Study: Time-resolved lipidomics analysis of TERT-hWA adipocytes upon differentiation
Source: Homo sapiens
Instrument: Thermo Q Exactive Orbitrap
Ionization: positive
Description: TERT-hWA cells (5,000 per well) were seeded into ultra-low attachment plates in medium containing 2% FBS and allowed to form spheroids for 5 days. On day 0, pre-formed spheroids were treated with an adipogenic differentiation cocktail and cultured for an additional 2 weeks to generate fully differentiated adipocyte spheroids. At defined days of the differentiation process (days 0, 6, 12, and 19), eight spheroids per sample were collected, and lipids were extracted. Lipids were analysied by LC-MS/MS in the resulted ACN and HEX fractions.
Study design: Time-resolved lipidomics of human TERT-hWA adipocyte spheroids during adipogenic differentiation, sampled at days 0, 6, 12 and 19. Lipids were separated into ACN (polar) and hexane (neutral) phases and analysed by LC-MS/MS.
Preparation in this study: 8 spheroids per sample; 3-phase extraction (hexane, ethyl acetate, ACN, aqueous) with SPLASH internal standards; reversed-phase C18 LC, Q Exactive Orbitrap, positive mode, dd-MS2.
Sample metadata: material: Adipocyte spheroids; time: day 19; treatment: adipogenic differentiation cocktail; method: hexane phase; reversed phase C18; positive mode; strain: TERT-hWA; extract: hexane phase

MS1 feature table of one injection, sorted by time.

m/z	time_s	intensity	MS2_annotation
358.202	100	1.3e6	C21H28NO4+
463.343	108	2.8e5
279.159	110	2.7e6	C16H23O4+
324.217	110	2.3e6	C18H30NO4+
301.141	110	5.6e5
441.330	110	3.5e5
267.172	110	3.4e5
399.251	113	6.3e5
419.317	113	3.6e5
406.280	113	3.5e5
776.574	116	4.6e5
732.547	118	7.3e5
688.521	121	1.0e6
644.495	124	1.5e6
526.396	124	2.6e5	C26H56NO9+
482.369	126	3.0e5	C24H52NO8+
600.469	129	2.0e6
344.235	129	1.3e6
299.177	129	6.8e5
316.204	129	4.8e5
438.343	129	3.2e5	C22H48NO7+
556.442	132	2.5e6
634.453	132	3.2e5	C33H64NO10+
512.416	134	3.0e6	C26H58NO8+
590.427	134	5.9e5
394.317	134	2.8e5
468.390	140	3.5e6
546.401	140	1.3e6	C29H56NO8+
448.291	140	5.7e5
403.233	140	2.9e5
424.364	142	3.5e6
502.374	142	2.5e6	C27H52NO7+
458.348	145	3.0e6
486.379	145	4.9e5
452.395	145	3.9e5
380.337	148	2.7e6
408.369	148	6.6e5
363.311	148	3.5e5	C20H43O5+
414.322	151	2.8e6
442.353	151	8.5e5
368.280	151	2.6e5
336.311	153	1.5e6
364.342	153	8.4e5
319.285	153	2.6e5	C18H39O4+
370.295	156	1.6e6	C21H40NO4+
398.327	156	1.1e6
320.316	156	4.6e5
343.203	159	2.1e6	C18H32O4P+
388.261	159	1.7e6
452.358	164	2.7e5
600.469	167	2.6e5	C30H66NO10+
556.443	172	3.5e5
408.332	172	3.0e5
512.417	175	4.9e5	C26H58NO8+
468.390	180	6.7e5	C24H54NO7+
364.306	180	3.3e5
414.322	183	3.9e5
424.364	186	7.8e5
560.417	188	2.7e5
380.337	191	8.3e5
508.189	191	4.6e5
480.158	191	2.7e5
336.311	197	7.4e5
364.342	197	4.3e5
516.390	197	3.8e5
319.285	197	2.7e5
320.316	204	3.3e5
275.258	204	3.1e5
292.285	204	2.9e5
472.364	207	3.8e5
315.232	210	3.0e5
360.311	215	8.3e5
315.253	215	4.7e5	Dibutyl sebacate, C18H34O4 [M+H]+
332.280	215	2.6e5
428.338	218	3.4e5
432.332	234	1.5e7
404.301	234	1.2e7	C21H42NO6+
409.256	234	4.8e6
425.231	234	1.8e6
271.191	234	1.0e6	C15H27O4+
367.227	239	6.1e5	C24H31O3+
540.448	248	2.8e5
412.285	250	3.5e5
496.421	253	3.6e5	C26H58NO7+
554.177	256	7.2e5
582.208	256	3.6e5
452.395	261	4.5e5
408.369	266	5.3e5
504.324	269	3.4e5
364.342	274	4.0e5
628.195	314	1.1e6
448.321	314	1.0e6
656.226	314	3.0e5
284.295	323	9.2e5
436.342	334	1.6e7	C26H46NO4+
391.284	334	1.5e7
413.266	334	7.8e6
429.240	334	2.0e6
803.543	334	4.6e5
454.293	334	3.3e5
422.327	334	3.0e5	C25H44NO4+
416.373	344	2.7e7
371.316	344	2.4e7
393.297	344	1.5e7
388.342	344	1.0e7	C22H42O4 [M+NH4]+
409.272	344	1.9e6
783.574	344	7.6e5
259.190	344	6.0e5
402.358	344	5.2e5
545.339	344	3.7e5
472.436	344	3.1e5
444.404	344	2.7e5
590.397	352	5.5e5
562.366	352	2.8e5
338.342	363	3.8e5
504.360	366	4.9e6
476.329	366	3.0e6
481.284	366	8.7e5
497.258	366	2.7e5
560.423	366	2.6e5
459.302	369	9.8e5
702.214	369	9.5e5
983.565	372	2.8e5
464.374	382	1.9e6
419.316	382	1.5e6	C26H43O4+
441.298	382	1.2e6
457.272	385	3.5e5
548.387	390	6.1e6
503.329	390	4.3e6
520.356	390	2.4e6
525.311	390	7.3e5
604.449	390	6.2e5
450.337	390	4.5e5
472.319	390	3.0e5
590.434	390	2.9e5
312.326	404	4.9e5
338.342	409	2.8e5	C22H44NO+
478.390	412	1.9e6
433.332	412	1.5e6
455.314	412	1.3e6
471.288	412	3.7e5
552.197	420	5.7e5
776.233	425	7.0e5
647.423	428	6.8e5
710.491	428	5.1e5
510.356	435	2.9e5
520.437	435	2.9e5
447.347	441	1.9e7
492.405	441	1.7e7	C30H54NO4+
469.329	441	1.3e7
915.669	441	1.4e6
534.395	441	4.7e5
548.468	441	4.2e5
534.452	441	2.9e5
485.303	443	3.2e6
425.363	460	3.5e5	C26H49O4+
929.685	460	2.8e5
470.421	462	2.8e5
461.363	465	2.3e6
506.421	465	2.2e6	C31H56NO4+
483.345	468	2.0e6
499.319	468	5.3e5
850.252	484	5.0e5
694.460	484	2.6e5
516.427	486	2.7e5	C29H54O6 [M+NH4]+
626.216	494	7.4e5
553.391	502	4.1e5
531.409	502	3.0e5
924.271	543	3.8e5
559.434	557	3.4e5
738.523	559	4.1e5
616.437	559	3.0e5
647.423	559	2.9e5
547.400	562	3.0e5
569.382	562	2.6e5
700.235	565	3.8e5
536.166	570	2.3e6
998.290	602	2.6e5
509.505	613	4.4e5	C32H65N2O2+
553.424	618	2.9e5
531.442	621	2.6e5
513.371	624	4.1e5
335.126	629	3.2e5
587.465	632	2.0e6
603.439	632	5.2e5
561.449	632	5.1e5
582.509	634	1.5e6	DG 32:2, C35H64O5 [M+NH4]+
556.494	637	3.6e5
819.530	637	2.6e5
663.454	640	9.3e7	Tris(2,4-di-tert-butylphenyl)phosphate, C42H63O4P [M+H]+
680.480	640	8.2e7
708.511	640	4.9e7
685.435	640	1.8e7
764.574	640	1.1e7
750.558	640	4.2e6
723.509	640	3.7e6
736.542	640	2.5e6
694.496	640	1.7e6
726.462	640	1.6e6
778.591	640	8.1e5
722.528	640	6.2e5
824.522	640	4.5e5
753.424	640	4.3e5
792.606	640	3.5e5
745.491	640	2.6e5
701.409	642	3.9e6
610.184	645	7.0e6
537.395	667	3.1e5
624.520	669	1.0e6	C37H66O6 [M+NH4]+
629.476	669	7.5e5
598.505	669	4.4e5	C35H64O6 [M+NH4]+
652.552	669	3.6e5
603.460	669	3.3e5
645.450	669	3.1e5
537.536	704	1.3e7
559.518	704	7.0e6
582.594	704	5.8e6
638.656	704	7.7e5
575.491	704	6.3e5
624.641	704	2.6e5
684.203	709	7.9e6
615.496	714	1.5e6
610.541	714	1.2e6
631.470	714	4.0e5
589.481	720	4.4e6	C35H66O5 [M+Na]+
584.526	720	2.7e6	DG 32:1, C35H66O5 [M+NH4]+
612.557	720	4.4e5
436.343	722	1.3e6	C26H46NO4+
605.455	722	1.1e6
679.431	722	7.2e5
724.489	722	6.7e5
563.465	722	4.5e5
358.201	725	4.8e5
744.170	728	3.0e5
324.217	738	7.1e5	C18H30NO4+
624.237	744	3.4e6
652.551	746	1.0e7
657.507	746	6.9e6
680.582	746	3.3e6
673.480	746	2.4e6
626.536	757	9.1e6
631.491	757	5.8e6
654.566	757	3.0e6
647.465	757	1.9e6
610.540	757	5.5e5
605.585	757	3.6e5
743.580	760	4.3e5
738.625	762	3.9e5
600.520	768	5.6e5	C35H66O6 [M+NH4]+
605.476	768	3.5e5
548.504	776	3.4e7
569.433	776	9.8e6
576.535	776	9.7e6
553.459	776	3.3e6
475.415	776	1.2e6
531.478	776	5.4e5
562.520	776	4.4e5
419.352	776	3.1e5
758.222	784	4.5e6
429.241	789	4.0e5
565.567	798	8.1e6
587.549	798	4.3e6
610.625	798	2.8e6
643.528	798	4.7e5
638.572	798	3.9e5	C39H76NO5+
666.688	800	4.3e5
603.523	800	3.6e5
617.512	803	1.6e6
612.557	803	1.1e6	DG 34:1, C37H70O5 [M+NH4]+
633.486	803	3.7e5
591.496	814	7.6e5
586.541	814	3.3e5
698.255	819	4.9e6
680.582	830	5.7e6	TG 38:2, C41H74O6 [M+NH4]+
685.538	830	3.6e6
708.614	830	1.5e6
701.512	830	1.3e6
654.567	838	1.0e8	C39H72O6 [M+NH4]+
659.522	838	3.3e7
682.597	838	2.4e7
675.496	838	9.0e6
668.582	838	1.3e6
738.660	838	9.9e5
381.299	838	8.5e5	C23H41O4+
710.628	838	6.5e5
727.508	838	6.1e5
724.645	838	6.1e5
696.613	838	5.7e5
383.315	838	4.1e5	C23H43O4+
549.487	838	3.5e5
766.655	838	2.8e5
628.552	843	8.9e6	C37H70O6 [M+NH4]+
633.507	843	3.4e6	C37H70O6 [M+Na]+
649.483	843	9.4e5
647.460	851	1.3e7
832.241	851	2.1e6
772.558	851	1.2e6
777.513	851	8.4e5
793.486	851	4.0e5
429.241	859	4.4e5
569.434	870	8.3e5
668.583	870	6.1e5	TG 37:1, C40H74O6 [M+NH4]+
673.539	870	4.3e5
778.578	873	3.7e5
841.690	878	9.2e5
836.735	878	7.1e5
772.275	886	2.3e6
815.674	886	3.8e5
810.719	886	2.8e5
834.719	886	2.6e5
839.674	889	3.2e5
593.599	891	1.6e6
615.581	891	7.9e5
638.657	891	4.5e5
708.614	894	2.0e6	TG 40:2, C43H78O6 [M+NH4]+
713.569	894	1.5e6
729.544	894	5.0e5
736.645	897	4.6e5
734.630	899	1.0e6	TG 42:3, C45H80O6 [M+NH4]+
739.585	899	6.2e5
738.660	902	2.8e5
906.260	910	9.7e5
682.599	915	3.8e7	TG 38:1, C41H76O6 [M+NH4]+
687.553	915	1.8e7	C41H76O6 [M+Na]+
710.629	915	8.3e6
703.527	915	5.1e6
766.692	915	4.3e5
656.583	926	1.1e7	TG 36:0, C39H74O6 [M+NH4]+
661.538	926	5.9e6
685.612	926	1.0e6
677.512	929	1.7e6
800.590	929	3.4e5
805.545	929	2.7e5
696.614	934	5.5e5	TG 39:1, C42H78O6 [M+NH4]+
701.570	937	3.7e5
869.721	948	1.4e6	C53H98NaO7+
864.766	948	1.1e6
846.294	948	5.1e5
885.695	948	3.1e5
843.706	953	2.3e6
838.750	953	1.8e6
859.680	953	4.3e5
762.661	958	1.6e6	TG 44:3, C47H84O6 [M+NH4]+
767.617	958	1.2e6
783.592	958	4.2e5
841.690	966	7.0e5
867.706	966	6.3e5
836.735	966	6.3e5
980.279	966	5.9e5
862.750	966	5.7e5
710.630	977	1.3e7	TG 40:1, C43H80O6 [M+NH4]+
715.585	977	7.3e6	C43H80O6 [M+Na]+
738.660	977	2.7e6
731.559	977	2.1e6
736.646	980	5.9e6
741.601	980	3.6e6
757.575	980	1.1e6
764.676	980	1.0e6
788.677	980	2.6e5
684.615	988	4.1e6	TG 38:0, C41H78O6 [M+NH4]+
713.644	988	4.1e5
689.570	990	2.5e6	C41H78O6 [M+Na]+
705.544	990	7.0e5
724.646	1001	8.5e5	TG 41:1, C44H82O6 [M+NH4]+
729.601	1001	6.3e5
897.752	1012	5.4e5	C55H102NaO7+
892.797	1012	4.5e5
871.736	1017	1.6e6
866.781	1017	1.3e6
926.667	1017	9.6e5
931.622	1017	5.9e5
1054.298	1017	5.0e5
954.698	1017	3.8e5
887.711	1017	3.3e5
947.596	1017	3.2e5
838.749	1020	3.1e5
843.704	1020	2.8e5
811.621	1022	2.6e6
894.811	1022	3.2e5
790.692	1025	1.5e7	TG 46:3, C49H88O6 [M+NH4]+
795.647	1025	8.8e6	C49H88O6 [M+Na]+
818.723	1025	2.1e6
840.765	1025	4.0e5
845.720	1025	3.8e5
890.781	1028	2.7e5
895.737	1031	2.9e5
764.677	1033	1.0e7
785.606	1033	1.7e6
793.709	1033	9.1e5
738.661	1036	6.8e6	TG 42:1, C45H84O6 [M+NH4]+
769.632	1036	6.0e6
743.617	1036	3.7e6
759.591	1036	9.7e5
816.708	1039	9.5e5
821.664	1044	6.7e5
712.646	1049	1.3e6	TG 40:0, C43H82O6 [M+NH4]+
717.601	1049	8.1e5	C43H82O6 [M+Na]+
892.740	1049	4.1e5	TG 54:8, C57H94O6 [M+NH4]+
897.695	1049	3.1e5
804.709	1057	2.7e5
